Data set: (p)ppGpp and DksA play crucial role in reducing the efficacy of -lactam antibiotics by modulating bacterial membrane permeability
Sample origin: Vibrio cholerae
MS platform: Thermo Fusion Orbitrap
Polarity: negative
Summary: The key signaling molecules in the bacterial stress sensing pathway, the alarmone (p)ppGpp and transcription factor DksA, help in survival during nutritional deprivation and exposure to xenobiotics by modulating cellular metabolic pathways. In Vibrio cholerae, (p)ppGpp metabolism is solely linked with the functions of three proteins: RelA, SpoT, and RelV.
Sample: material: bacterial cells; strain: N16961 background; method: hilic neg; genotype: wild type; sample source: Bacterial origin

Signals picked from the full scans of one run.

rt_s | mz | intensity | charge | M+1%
1004 | 181.072 | 5.5e3 | - | -
1004 | 640.720 | 5.0e3 | - | -
1006 | 83.025 | 4.4e4 | - | -
1006 | 622.750 | 5.0e3 | - | -
1007 | 534.848 | 5.3e3 | - | -
1009 | 113.024 | 1.1e4 | - | -
1009 | 352.945 | 9.0e3 | - | -
1011 | 180.840 | 7.1e3 | - | -
1011 | 272.913 | 5.1e3 | - | -
1015 | 98.025 | 4.6e4 | - | -
1015 | 83.025 | 4.0e4 | - | -
1015 | 286.890 | 2.1e4 | - | -
1018 | 127.001 | 3.2e4 | - | -
1020 | 218.006 | 1.0e4 | - | -
1022 | 191.108 | 6.5e3 | - | -
1022 | 670.838 | 5.3e3 | - | -
1023 | 116.972 | 4.9e4 | - | -
1023 | 143.071 | 4.7e4 | - | -
1023 | 240.798 | 5.3e3 | - | -
1027 | 473.218 | 5.1e3 | - | -
1029 | 90.019 | 5.9e3 | - | -
1029 | 352.213 | 4.9e3 | - | -
1030 | 221.150 | 8.2e3 | - | -
1032 | 231.006 | 5.2e3 | - | -
1032 | 205.160 | 4.9e3 | - | -
1034 | 112.897 | 5.1e3 | - | -
1036 | 116.972 | 4.9e4 | - | -
1037 | 241.181 | 6.1e3 | - | -
1046 | 143.071 | 4.1e4 | - | -
1046 | 134.047 | 3.9e4 | - | -
1046 | 432.873 | 5.0e3 | - | -
1048 | 129.056 | 4.5e4 | - | -
1055 | 348.786 | 5.0e3 | - | -
1058 | 134.047 | 3.8e4 | - | -
1058 | 96.960 | 5.7e3 | - | -
1062 | 310.935 | 2.5e4 | - | -
1062 | 111.009 | 5.5e3 | - | -
1065 | 306.854 | 7.0e3 | - | -
1065 | 129.019 | 6.0e3 | - | -
1067 | 134.047 | 4.1e4 | - | -
1067 | 201.026 | 3.7e4 | - | -
1067 | 176.936 | 5.1e3 | - | -
1069 | 157.087 | 4.4e4 | - | -
1069 | 328.901 | 1.1e4 | - | -
1071 | 129.056 | 4.5e4 | - | -
1072 | 185.082 | 8.5e3 | - | -
1072 | 97.029 | 5.2e3 | - | -
1074 | 103.003 | 8.5e3 | - | -
1076 | 134.047 | 3.7e4 | - | -
1076 | 203.023 | 7.6e3 | - | -
1076 | 492.855 | 6.0e3 | - | -
1076 | 295.203 | 5.1e3 | - | -
1078 | 378.904 | 5.5e3 | - | -
1080 | 127.001 | 3.0e4 | - | -
1081 | 372.831 | 5.6e3 | - | -
1083 | 134.047 | 3.9e4 | - | -
1083 | 648.791 | 5.4e3 | - | -
1085 | 117.019 | 2.6e4 | - | -
1087 | 129.056 | 4.7e4 | - | -
1087 | 116.972 | 4.6e4 | - | -
1087 | 482.844 | 1.0e4 | - | -
1087 | 204.957 | 4.9e3 | - | -
1088 | 115.040 | 5.0e4 | - | -
1090 | 127.001 | 3.1e4 | - | -
1090 | 72.993 | 2.5e4 | - | -
1092 | 132.030 | 7.2e3 | - | -
1094 | 295.907 | 5.1e3 | - | -
1094 | 400.758 | 4.9e3 | - | -
1095 | 220.147 | 4.4e4 | - | -
1095 | 83.025 | 3.7e4 | - | -
1097 | 134.894 | 4.1e4 | - | -
1097 | 173.957 | 5.3e3 | - | -
1099 | 116.972 | 4.8e4 | - | -
1099 | 120.928 | 5.3e3 | - | -
1099 | 506.748 | 4.9e3 | - | -
1101 | 140.035 | 5.5e3 | - | -
1104 | 130.051 | 6.9e3 | - | -
1104 | 566.770 | 5.4e3 | - | -
1106 | 136.923 | 5.2e3 | - | -
1108 | 326.111 | 5.5e3 | - | -
1110 | 127.040 | 8.8e3 | - | -
1111 | 185.118 | 1.5e4 | - | -
1115 | 115.040 | 4.9e4 | - | -
1115 | 157.087 | 4.4e4 | - | -
1117 | 129.056 | 4.9e4 | - | -
1117 | 163.040 | 6.7e3 | - | -
1117 | 272.838 | 5.1e3 | - | -
1118 | 338.894 | 6.7e3 | - | -
1122 | 134.047 | 3.9e4 | - | -
1122 | 290.936 | 6.3e3 | - | -
1124 | 127.001 | 3.4e4 | - | -
1125 | 83.025 | 3.5e4 | - | -
1125 | 90.019 | 5.1e3 | - | -
1127 | 116.972 | 4.9e4 | - | -
1129 | 264.961 | 1.6e4 | - | -
1129 | 624.746 | 5.5e3 | - | -
1136 | 129.056 | 4.9e4 | - | -
1136 | 171.103 | 4.6e4 | - | -
1136 | 105.019 | 3.3e4 | - | -
1136 | 171.066 | 8.1e3 | - | -
1136 | 173.551 | 6.2e3 | - | -
1136 | 336.971 | 5.4e3 | - | -
1136 | 331.000 | 4.9e3 | - | -
1138 | 145.087 | 1.2e4 | - | -
1140 | 116.972 | 4.8e4 | - | -
1140 | 288.888 | 1.3e4 | - | -
1140 | 123.009 | 6.8e3 | - | -
1140 | 131.035 | 5.5e3 | - | -
1141 | 213.150 | 5.9e3 | - | -
1141 | 215.033 | 5.8e3 | - | -
1141 | 312.927 | 5.2e3 | - | -
1143 | 158.090 | 6.5e3 | - | -
1145 | 142.051 | 8.0e3 | - | -
1145 | 232.979 | 7.9e3 | - | -
1147 | 522.780 | 5.1e3 | - | -
1149 | 98.025 | 5.0e4 | - | -
1149 | 134.047 | 3.7e4 | - | -
1149 | 127.001 | 3.4e4 | - | -
1149 | 85.004 | 1.5e4 | - | -
1149 | 202.960 | 8.3e3 | - | -
1149 | 144.066 | 6.1e3 | - | -
1150 | 155.071 | 7.0e3 | - | -
1150 | 534.848 | 5.7e3 | - | -
1152 | 221.971 | 5.6e3 | - | -
1152 | 92.975 | 4.9e3 | - | -
1154 | 100.004 | 1.3e4 | - | -
1156 | 143.071 | 4.9e4 | - | -
1156 | 172.106 | 5.1e3 | - | -
1156 | 670.838 | 5.1e3 | - | -
1157 | 122.025 | 4.8e4 | 1 | 9
1157 | 116.035 | 1.8e4 | - | -
1157 | 159.103 | 8.4e3 | - | -
1159 | 83.025 | 4.8e4 | - | -
1159 | 157.087 | 4.4e4 | - | -
1159 | 124.040 | 1.3e4 | - | -
1159 | 212.989 | 9.2e3 | - | -
1159 | 180.088 | 6.3e3 | - | -
1159 | 143.046 | 5.5e3 | - | -
1159 | 490.774 | 4.9e3 | - | -
1161 | 115.040 | 5.0e4 | - | -
1161 | 74.025 | 1.2e4 | - | -
1161 | 112.004 | 6.1e3 | - | -
1161 | 132.020 | 5.7e3 | - | -
1163 | 160.911 | 2.7e4 | - | -
1163 | 330.898 | 6.0e3 | - | -
1163 | 156.005 | 5.9e3 | - | -
1165 | 169.877 | 1.8e4 | - | -
1165 | 309.175 | 1.3e4 | - | -
1165 | 178.843 | 1.2e4 | - | -
1165 | 353.201 | 8.6e3 | - | -
1165 | 395.130 | 7.3e3 | - | -
1166 | 158.912 | 2.8e4 | - | -
1166 | 409.146 | 1.9e4 | - | -
1166 | 167.983 | 1.4e4 | - | -
1166 | 96.009 | 1.2e4 | - | -
1166 | 460.915 | 7.2e3 | - | -
1166 | 295.228 | 6.2e3 | - | -
1166 | 295.203 | 4.9e3 | - | -
1168 | 241.217 | 3.4e4 | - | -
1168 | 106.041 | 3.4e4 | - | -
1168 | 293.180 | 3.0e4 | - | -
1168 | 84.009 | 2.6e4 | - | -
1168 | 267.233 | 1.6e4 | - | -
1168 | 222.968 | 1.6e4 | - | -
1168 | 423.162 | 1.4e4 | - | -
1168 | 99.020 | 1.2e4 | - | -
1168 | 323.169 | 1.1e4 | - | -
1168 | 337.206 | 8.8e3 | - | -
1168 | 141.030 | 8.2e3 | - | -
1168 | 136.991 | 7.3e3 | - | -
1168 | 140.046 | 6.3e3 | - | -
1170 | 297.244 | 2.0e4 | 1 | 21
1170 | 97.041 | 1.9e4 | - | -
1170 | 95.025 | 1.5e4 | - | -
1170 | 299.259 | 1.3e4 | - | -
1170 | 271.228 | 1.2e4 | - | -
1170 | 240.916 | 9.0e3 | - | -
1170 | 72.009 | 7.6e3 | - | -
1170 | 129.030 | 6.8e3 | - | -
1170 | 151.051 | 6.2e3 | - | -
1170 | 115.015 | 6.1e3 | - | -
1170 | 169.062 | 5.6e3 | - | -
1170 | 180.041 | 5.1e3 | - | -
1172 | 269.249 | 4.6e4 | 1 | 24
1172 | 109.041 | 4.3e4 | - | -
1172 | 269.212 | 2.3e4 | 1 | 17
1172 | 136.051 | 1.7e4 | - | -
1172 | 107.025 | 1.6e4 | - | -
1172 | 108.020 | 1.2e4 | - | -
1172 | 82.030 | 1.0e4 | - | -
1172 | 164.046 | 9.2e3 | - | -
1172 | 321.211 | 6.2e3 | - | -
1172 | 326.111 | 6.0e3 | - | -
1172 | 309.280 | 6.0e3 | - | -
1172 | 178.062 | 5.6e3 | - | -
1173 | 224.166 | 2.4e4 | 1 | 18
1173 | 125.035 | 1.7e4 | - | -
1173 | 148.052 | 1.2e4 | - | -
1173 | 130.041 | 1.2e4 | - | -
1173 | 244.961 | 1.1e4 | - | -
